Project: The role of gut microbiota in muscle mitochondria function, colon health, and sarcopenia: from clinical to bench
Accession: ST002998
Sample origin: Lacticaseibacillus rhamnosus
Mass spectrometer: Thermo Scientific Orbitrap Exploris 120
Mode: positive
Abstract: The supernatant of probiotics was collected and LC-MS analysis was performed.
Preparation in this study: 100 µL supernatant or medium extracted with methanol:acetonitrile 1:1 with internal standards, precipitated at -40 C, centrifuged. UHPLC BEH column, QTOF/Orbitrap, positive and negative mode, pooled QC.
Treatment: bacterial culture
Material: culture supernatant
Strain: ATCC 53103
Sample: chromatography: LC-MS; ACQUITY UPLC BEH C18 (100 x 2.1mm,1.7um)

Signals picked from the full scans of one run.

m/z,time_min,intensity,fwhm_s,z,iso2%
660.8,2.19,1.0e6,3,-,-
613.9,2.19,1.0e6,3,-,-
631.4,2.19,1.0e6,7,-,-
788.2,2.19,9.6e5,3,-,-
788.5,2.19,9.3e5,8,-,-
802.8,2.19,8.8e5,9,1,-
832.2,2.19,8.5e5,8,-,-
816.8,2.19,7.6e5,7,-,-
74.1,2.19,7.5e5,9,-,-
874.6,2.19,7.3e5,6,-,-
216.1,2.19,7.2e5,3,-,-
831.2,2.19,7.1e5,6,-,-
804.5,2.19,7.0e5,3,-,-
884.1,2.19,6.9e5,6,-,-
591.9,2.19,6.9e5,6,-,-
864.0,2.19,6.7e5,4,-,-
572.3,2.19,6.6e5,3,-,-
218.1,2.20,2.7e6,4,-,-
135.1,2.20,1.3e6,5,-,-
225.2,2.20,1.0e6,4,-,-
232.1,2.20,8.1e5,5,-,-
346.2,2.20,5.0e5,5,-,-
817.9,2.21,1.4e6,7,1,-
1194.7,2.21,1.4e6,6,1,-
818.5,2.21,1.4e6,6,-,-
863.7,2.21,9.7e5,5,-,-
846.0,2.21,9.0e5,5,1,-
230.1,2.21,7.9e5,3,-,-
324.2,2.21,7.7e5,3,-,-
93.6,2.21,5.4e5,3,-,-
213.1,2.21,5.4e5,5,-,-
870.5,2.22,4.3e6,5,-,-
855.9,2.22,4.2e6,5,-,-
884.9,2.22,4.1e6,7,-,-
870.9,2.22,2.9e6,5,-,-
885.6,2.22,2.4e6,9,-,-
885.2,2.22,2.3e6,10,-,-
899.2,2.22,2.1e6,12,-,-
833.2,2.22,1.9e6,3,-,-
887.2,2.22,1.7e6,5,-,-
